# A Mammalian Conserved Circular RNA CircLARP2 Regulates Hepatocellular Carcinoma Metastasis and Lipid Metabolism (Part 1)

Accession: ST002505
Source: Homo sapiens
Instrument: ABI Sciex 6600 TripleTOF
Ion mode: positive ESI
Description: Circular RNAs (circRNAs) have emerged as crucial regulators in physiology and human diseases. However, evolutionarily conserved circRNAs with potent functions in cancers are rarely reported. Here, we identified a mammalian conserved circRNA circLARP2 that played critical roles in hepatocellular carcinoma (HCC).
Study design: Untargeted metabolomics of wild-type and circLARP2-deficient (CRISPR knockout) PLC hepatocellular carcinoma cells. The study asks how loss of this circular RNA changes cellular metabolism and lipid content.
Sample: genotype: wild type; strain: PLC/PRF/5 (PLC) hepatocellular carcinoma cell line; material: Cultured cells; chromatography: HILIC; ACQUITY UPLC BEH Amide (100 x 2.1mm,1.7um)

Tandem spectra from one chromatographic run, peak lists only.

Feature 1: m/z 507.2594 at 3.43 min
Ion m/z	245.132	184.078	217.133	376.163	376.223	507.255
norm. int.	999	666	666	333	333	333

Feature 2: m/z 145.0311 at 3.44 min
Ion m/z	91.056	118.064
norm. int.	999	500

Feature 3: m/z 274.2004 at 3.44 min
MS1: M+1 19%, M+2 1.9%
Ion m/z	85.025	88.076	215.127
norm. int.	999	400	200

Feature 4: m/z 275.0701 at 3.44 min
Ion m/z	57.032	85.028	98.916
norm. int.	999	999	999

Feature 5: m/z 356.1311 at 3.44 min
Ion m/z	86.099	148.078	194.081	147.043
norm. int.	999	999	999	500

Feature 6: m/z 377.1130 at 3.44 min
Ion m/z	243.094	198.065	57.036	172.090	185.109	200.085	43.017	69.030	71.009	75.041	81.034	99.040	140.073	170.081
norm. int.	999	148	99	99	99	99	49	49	49	49	49	49	49	49

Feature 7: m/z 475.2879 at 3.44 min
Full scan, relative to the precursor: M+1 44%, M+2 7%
Ion m/z	70.066	217.124	245.123	185.088	245.134	358.202
norm. int.	999	999	999	500	500	500

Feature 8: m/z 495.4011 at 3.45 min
Ion m/z	155.108	109.095	110.066	134.067	137.040	137.058	156.067
norm. int.	999	500	500	500	500	500	500

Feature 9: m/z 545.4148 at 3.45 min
Ion m/z	97.105
norm. int.	999

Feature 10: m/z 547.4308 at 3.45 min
Ion m/z	95.083
norm. int.	999

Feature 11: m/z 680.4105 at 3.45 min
Ion m/z	495.400	495.421	495.440	133.083	177.110	184.061	495.343	662.377
norm. int.	999	999	602	401	201	201	201	201

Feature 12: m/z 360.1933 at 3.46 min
Ion m/z	182.150	223.112	257.179	121.099	182.142	205.114	240.139	257.158	298.156	76.022	85.026	86.006	97.012	119.084
norm. int.	999	999	999	666	666	666	666	666	666	333	333	333	333	333

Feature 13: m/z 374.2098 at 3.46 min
Ion m/z	86.092	137.045	196.159	271.192	69.068	115.030	138.043	162.014	196.177	254.146	282.156
norm. int.	999	666	666	666	333	333	333	333	333	333	333

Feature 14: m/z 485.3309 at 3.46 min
Ion m/z	147.079	218.111	130.051	218.132
norm. int.	999	666	333	333

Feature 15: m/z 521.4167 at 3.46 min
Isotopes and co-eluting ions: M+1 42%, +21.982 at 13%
Ion m/z	521.410	69.071	71.087	79.054	97.070	135.112
norm. int.	999	666	333	333	333	333

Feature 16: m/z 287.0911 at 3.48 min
Ion m/z	241.085	91.052	195.090	227.071	241.072	73.030	86.095	110.033	195.074	211.083	223.078
norm. int.	999	666	666	666	666	333	333	333	333	333	333

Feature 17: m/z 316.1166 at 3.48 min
Ion m/z	270.117	134.054	212.072	228.105	235.070	235.092	243.094	256.109	258.069
norm. int.	999	500	500	500	500	500	500	500	500

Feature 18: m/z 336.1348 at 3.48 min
Ion m/z	71.035	88.060	104.056	159.083	170.058	188.078	56.047	61.010	79.053	129.045	130.056	132.078	276.080
norm. int.	999	466	233	233	233	233	117	117	117	117	117	117	117

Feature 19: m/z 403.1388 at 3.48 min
Ion m/z	385.125	243.090	403.140	112.892	137.038	243.074	256.253	325.092	325.120	385.097
norm. int.	999	330	330	165	165	165	165	165	165	165

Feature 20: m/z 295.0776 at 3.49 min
Ion m/z	137.044	116.014	192.052	158.061
norm. int.	999	403	269	135

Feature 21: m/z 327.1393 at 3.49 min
Ion m/z	59.060	98.982	42.032	116.048	137.043	215.011	236.066
norm. int.	999	135	67	67	67	67	67

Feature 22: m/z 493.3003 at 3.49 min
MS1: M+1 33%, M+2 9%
Ion m/z	86.095	235.148	72.078	109.099	231.163	235.156	263.137	81.072	97.098	111.112	136.064	136.077	155.103	201.110
norm. int.	999	999	666	666	666	666	666	333	333	333	333	333	333	333

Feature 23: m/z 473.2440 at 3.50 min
Ion m/z	86.101	88.058	99.019	116.049	177.047	179.030	285.034	287.042	300.169	338.034	340.028	340.052
norm. int.	999	500	500	500	500	500	500	500	500	500	500	500

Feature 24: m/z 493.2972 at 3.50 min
Ion m/z	155.103	235.144	263.128	72.079	136.072	205.128	231.163	67.050	81.066	86.091	91.054	97.098	97.112	109.091
norm. int.	999	999	999	749	500	500	500	250	250	250	250	250	250	250

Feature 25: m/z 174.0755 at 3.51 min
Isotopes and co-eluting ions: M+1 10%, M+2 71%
Ion m/z	86.097	110.057	45.037	56.051	60.080	84.046	157.068	174.077
norm. int.	999	999	500	500	500	500	500	500

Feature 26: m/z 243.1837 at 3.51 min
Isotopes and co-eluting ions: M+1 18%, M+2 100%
Ion m/z	104.107	60.080
norm. int.	999	50

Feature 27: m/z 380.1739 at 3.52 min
Ion m/z	151.063	116.081	230.124	244.138	60.079	86.096	104.100	120.083	137.035	172.108	221.118	230.109	244.110	291.077
norm. int.	999	500	500	500	250	250	250	250	250	250	250	250	250	250

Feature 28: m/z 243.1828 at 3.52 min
Ion m/z	104.107	60.082
norm. int.	999	34

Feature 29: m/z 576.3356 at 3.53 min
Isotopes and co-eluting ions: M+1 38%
Ion m/z	332.158	314.159	217.139	245.125	427.221	445.225	201.122	417.239	399.236	70.062	417.270	558.309	173.127	245.178
norm. int.	999	535	469	458	436	392	320	226	215	154	154	154	116	116

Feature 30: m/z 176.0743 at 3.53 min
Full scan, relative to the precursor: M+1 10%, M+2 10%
Ion m/z	44.009
norm. int.	999

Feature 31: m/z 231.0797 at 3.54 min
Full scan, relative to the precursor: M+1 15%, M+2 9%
Ion m/z	128.052	56.049	85.017	88.026	57.033	58.990	70.062	72.043	86.007	86.990	87.022	102.033	102.044	102.056
norm. int.	999	666	666	666	333	333	333	333	333	333	333	333	333	333

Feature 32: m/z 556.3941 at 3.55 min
Ion m/z	556.395	104.104	448.055	179.047	184.068	287.044	340.039	395.049	71.035	73.029	86.100	177.048	285.050	289.050
norm. int.	999	884	128	77	77	77	77	77	51	51	51	51	51	51

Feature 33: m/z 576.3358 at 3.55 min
Ion m/z	576.332	332.158	332.174	245.123	217.124	445.252	70.062	201.122	217.145	332.220	399.239	417.233	245.140	314.151
norm. int.	999	455	424	310	248	248	186	186	186	186	186	186	124	124

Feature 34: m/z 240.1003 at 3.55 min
Ion m/z	240.102	196.104
norm. int.	999	250

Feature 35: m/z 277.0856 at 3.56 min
Ion m/z	142.031	80.047	97.008	174.058	200.036	114.037	116.064	170.020	199.045	200.051	227.045
norm. int.	999	500	500	500	500	250	250	250	250	250	250

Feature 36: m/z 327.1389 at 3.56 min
Ion m/z	59.063	42.030	98.980	137.038	42.035	196.074
norm. int.	999	90	90	90	45	45

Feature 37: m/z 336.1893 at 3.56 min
Ion m/z	71.034	88.060	120.079	59.056	72.080	86.091	86.101
norm. int.	999	999	999	500	500	500	500

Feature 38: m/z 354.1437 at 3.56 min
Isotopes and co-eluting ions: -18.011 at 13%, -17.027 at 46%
Ion m/z	152.064	152.071	175.089	162.043	166.065	275.110
norm. int.	999	999	999	500	500	500

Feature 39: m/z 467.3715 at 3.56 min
Ion m/z	81.076	467.367	81.066	120.076	137.049	414.302
norm. int.	999	999	500	500	500	500

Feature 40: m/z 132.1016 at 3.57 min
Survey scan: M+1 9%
Ion m/z	43.054
norm. int.	999

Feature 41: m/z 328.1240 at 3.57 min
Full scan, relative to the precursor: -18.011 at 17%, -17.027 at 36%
Ion m/z	196.076	255.085	59.057	59.065	138.041	238.087	255.096
norm. int.	999	666	333	333	333	333	333

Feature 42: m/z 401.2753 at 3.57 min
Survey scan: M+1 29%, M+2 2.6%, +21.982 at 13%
Ion m/z	185.162	86.091	72.078	86.100	43.054	121.080	143.120	189.118	213.150	213.163	223.103
norm. int.	999	599	400	400	200	200	200	200	200	200	200

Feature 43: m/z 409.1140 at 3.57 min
Ion m/z	137.043	137.054	111.116
norm. int.	999	500	250

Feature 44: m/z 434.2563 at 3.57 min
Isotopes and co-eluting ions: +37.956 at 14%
Ion m/z	86.093
norm. int.	999

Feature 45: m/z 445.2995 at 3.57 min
Ion m/z	177.035	88.064	185.166	285.041	86.097	199.180	213.160	287.039	338.031	71.038	177.046	179.030	227.172	230.032
norm. int.	999	749	749	749	500	500	500	500	500	250	250	250	250	250

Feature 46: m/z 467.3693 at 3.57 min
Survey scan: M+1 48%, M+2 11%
Ion m/z	81.068	83.086	414.284	467.373
norm. int.	999	999	500	500

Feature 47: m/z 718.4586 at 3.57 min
Ion m/z	184.072	340.049	342.047	718.451	287.039	339.044	341.034	343.046	393.049	394.033	395.038	447.077	448.037	448.061
norm. int.	999	999	999	999	500	500	500	500	500	500	500	500	500	500

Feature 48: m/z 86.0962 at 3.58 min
Ion m/z	41.037
norm. int.	999

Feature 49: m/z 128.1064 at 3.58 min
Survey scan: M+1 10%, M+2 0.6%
Ion m/z	43.054
norm. int.	999

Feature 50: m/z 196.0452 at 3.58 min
Ion m/z	112.060	140.046
norm. int.	999	500

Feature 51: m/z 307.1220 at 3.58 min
Ion m/z	122.070
norm. int.	999

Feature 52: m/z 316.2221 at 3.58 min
Ion m/z	86.091	134.057	74.022	107.042	135.071	235.051	235.077	253.082	258.072
norm. int.	999	666	333	333	333	333	333	333	333

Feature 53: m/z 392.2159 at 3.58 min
Ion m/z	70.063	86.097	104.050	56.049	70.069	104.063	136.069	137.048	167.077	179.041	229.151	230.045
norm. int.	999	999	999	500	500	500	500	500	500	500	500	500

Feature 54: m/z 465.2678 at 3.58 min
Ion m/z	79.053	81.067	86.090	86.099	104.048	120.079	159.112	265.140
norm. int.	999	999	999	999	999	999	999	999

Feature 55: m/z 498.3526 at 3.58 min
Ion m/z	184.076	104.103	177.045
norm. int.	999	500	500

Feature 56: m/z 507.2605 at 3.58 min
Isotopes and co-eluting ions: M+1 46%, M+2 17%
Ion m/z	229.102	229.091	507.257	201.106	279.164	376.173	120.077	132.100	153.107	184.080	201.090	251.110	279.112	297.126
norm. int.	999	599	599	400	400	400	200	200	200	200	200	200	200	200

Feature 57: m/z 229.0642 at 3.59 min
Ion m/z	126.031
norm. int.	999

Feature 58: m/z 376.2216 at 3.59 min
Ion m/z	70.066	120.086	217.143	263.158	86.091	130.061	141.098	245.114	269.095	303.119	330.245
norm. int.	999	799	799	400	200	200	200	200	200	200	200

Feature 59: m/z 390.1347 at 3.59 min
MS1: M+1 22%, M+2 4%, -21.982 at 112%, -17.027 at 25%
Ion m/z	137.064	209.061	107.044	91.052	119.048	167.050	177.037	147.040	177.045	191.058	230.028	283.059	309.032
norm. int.	999	860	559	224	224	224	224	112	112	112	112	112	112

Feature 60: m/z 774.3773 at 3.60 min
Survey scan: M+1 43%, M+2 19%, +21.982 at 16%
Ion m/z	774.374	508.242	184.070	267.121	381.183	409.181	409.209	480.248	490.202	492.211	581.329	609.253	609.274	756.410
norm. int.	999	672	135	135	135	135	135	135	135	135	135	135	135	135

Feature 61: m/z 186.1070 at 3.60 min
Ion m/z	68.052	102.040	122.061	152.127	154.133
norm. int.	999	999	999	999	999

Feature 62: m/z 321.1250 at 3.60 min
Ion m/z	98.057	104.053
norm. int.	999	999

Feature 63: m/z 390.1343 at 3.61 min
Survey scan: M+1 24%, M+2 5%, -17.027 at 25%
Ion m/z	209.061	137.059	107.050	119.046	91.048	167.048	95.048	147.045	163.055	191.056	230.049	86.092	108.048	121.060
norm. int.	999	944	559	409	297	223	149	149	149	149	149	74	74	74

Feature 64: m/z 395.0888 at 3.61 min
Ion m/z	90.060	177.093	179.036	191.108	308.091	353.103
norm. int.	999	999	999	999	999	999

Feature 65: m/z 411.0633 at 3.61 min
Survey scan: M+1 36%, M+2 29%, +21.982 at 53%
Ion m/z	184.076	185.078
norm. int.	999	999

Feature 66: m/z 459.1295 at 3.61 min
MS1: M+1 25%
Ion m/z	137.045	315.089	413.096	459.123
norm. int.	999	52	52	52

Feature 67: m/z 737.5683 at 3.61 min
Ion m/z	184.065	666.430
norm. int.	999	999

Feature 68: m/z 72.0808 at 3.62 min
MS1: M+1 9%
Ion m/z	42.034	72.084	56.048
norm. int.	999	999	500

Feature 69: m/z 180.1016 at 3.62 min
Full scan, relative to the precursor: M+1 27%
Ion m/z	93.052	108.082	80.045	164.070	45.030	165.073	165.087
norm. int.	999	999	500	500	250	250	250

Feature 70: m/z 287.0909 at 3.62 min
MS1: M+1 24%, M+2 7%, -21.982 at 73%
Ion m/z	241.087	195.084	86.095	199.011	70.061	71.032	85.028	125.997	167.083	195.060	195.106	197.054	199.071	205.067
norm. int.	999	599	400	400	200	200	200	200	200	200	200	200	200	200

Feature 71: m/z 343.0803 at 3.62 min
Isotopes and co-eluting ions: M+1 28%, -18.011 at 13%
Ion m/z	255.069	297.089	301.072	209.063	253.078	263.137	297.058	301.051	325.061
norm. int.	999	999	999	500	500	500	500	500	500

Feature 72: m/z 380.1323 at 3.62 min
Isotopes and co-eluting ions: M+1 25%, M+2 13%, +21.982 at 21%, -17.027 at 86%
Ion m/z	271.097	235.074	307.096	216.106	253.082	104.051	170.093	172.069	257.091	261.085	267.130	299.076	86.093	107.050
norm. int.	999	434	389	240	240	120	120	120	120	120	120	120	60	60

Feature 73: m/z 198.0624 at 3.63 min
Ion m/z	74.933	85.073	137.046	115.960	123.047
norm. int.	999	999	999	500	500

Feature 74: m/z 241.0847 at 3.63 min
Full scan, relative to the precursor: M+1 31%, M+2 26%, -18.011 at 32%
Ion m/z	91.054	45.033	166.076	194.069
norm. int.	999	500	500	500

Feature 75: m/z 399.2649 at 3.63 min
Ion m/z	250.089	136.063	296.243	296.274	74.057	97.024	136.069	225.108	238.261	250.114	253.199	270.223	399.264
norm. int.	999	500	500	500	250	250	250	250	250	250	250	250	250

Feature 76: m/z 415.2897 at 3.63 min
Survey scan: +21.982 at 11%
Ion m/z	86.094	72.077	143.120	171.110	245.189	119.083	132.096	70.061	89.065	113.068	115.090	125.093	185.124	217.166
norm. int.	999	599	599	599	599	400	400	200	200	200	200	200	200	200

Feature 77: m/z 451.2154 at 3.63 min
Ion m/z	120.085	72.079	219.158	72.083	211.098	223.105	416.258
norm. int.	999	599	400	200	200	200	200

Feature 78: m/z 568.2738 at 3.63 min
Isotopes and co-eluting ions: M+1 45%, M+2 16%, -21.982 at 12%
Ion m/z	159.085	292.133	249.154	275.092	275.122
norm. int.	999	999	500	500	500

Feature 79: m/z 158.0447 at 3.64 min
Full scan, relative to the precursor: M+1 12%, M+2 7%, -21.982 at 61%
Ion m/z	70.065	43.017	72.076
norm. int.	999	500	500

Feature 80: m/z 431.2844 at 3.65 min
Ion m/z	86.096	185.159	72.079	98.987	187.107
norm. int.	999	999	500	500	500

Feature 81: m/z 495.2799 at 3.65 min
Ion m/z	223.101	251.117	86.094	245.198	251.086	131.066	136.076	177.041	177.052	178.095	245.167	359.112
norm. int.	999	999	666	666	666	333	333	333	333	333	333	333

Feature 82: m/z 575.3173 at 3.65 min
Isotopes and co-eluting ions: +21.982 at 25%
Ion m/z	159.091	262.113	262.131	86.095	159.098	201.116	245.110	314.201	375.207	245.088	272.170	300.159	314.231	339.298
norm. int.	999	999	999	666	666	666	666	666	666	333	333	333	333	333

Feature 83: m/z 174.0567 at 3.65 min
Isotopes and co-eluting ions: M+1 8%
Ion m/z	56.050	61.010	130.062	130.072	146.058	61.004	118.068	128.049	129.046
norm. int.	999	999	999	999	999	500	500	500	500

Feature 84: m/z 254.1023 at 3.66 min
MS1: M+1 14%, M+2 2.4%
Ion m/z	136.077	119.049	91.051	123.044	165.049	147.041
norm. int.	999	135	105	75	34	34

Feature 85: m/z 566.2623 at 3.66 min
Ion m/z	276.139	120.079	376.185	246.142	165.100	393.208	229.117	228.142	321.124	338.139	321.109	259.098	183.113	303.110
norm. int.	999	944	298	242	209	194	190	180	147	131	81	76	60	60

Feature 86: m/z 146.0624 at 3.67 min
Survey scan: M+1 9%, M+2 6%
Ion m/z	61.010	72.077	68.047	84.084	91.055
norm. int.	999	999	500	500	500

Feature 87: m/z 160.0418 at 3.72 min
Ion m/z	72.082	58.996	114.031	43.020	44.048	42.033	55.052	57.985	68.045	81.053	88.020	99.005
norm. int.	999	281	281	187	187	94	94	94	94	94	94	94

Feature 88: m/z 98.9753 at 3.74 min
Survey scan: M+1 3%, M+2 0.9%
Ion m/z	54.985	55.057	82.065	43.019	54.033	56.050	62.961	80.971	81.047
norm. int.	999	999	999	500	500	500	500	500	500

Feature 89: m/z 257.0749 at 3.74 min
Ion m/z	98.973	179.108
norm. int.	999	500

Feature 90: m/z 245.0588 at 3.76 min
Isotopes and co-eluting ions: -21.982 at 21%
Ion m/z	142.027	80.053	84.046	114.037	142.046	72.047	112.056	113.052	124.020	170.024	200.071
norm. int.	999	599	400	400	400	200	200	200	200	200	200

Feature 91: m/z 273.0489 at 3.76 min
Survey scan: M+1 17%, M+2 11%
Ion m/z	273.158	273.081
norm. int.	999	333
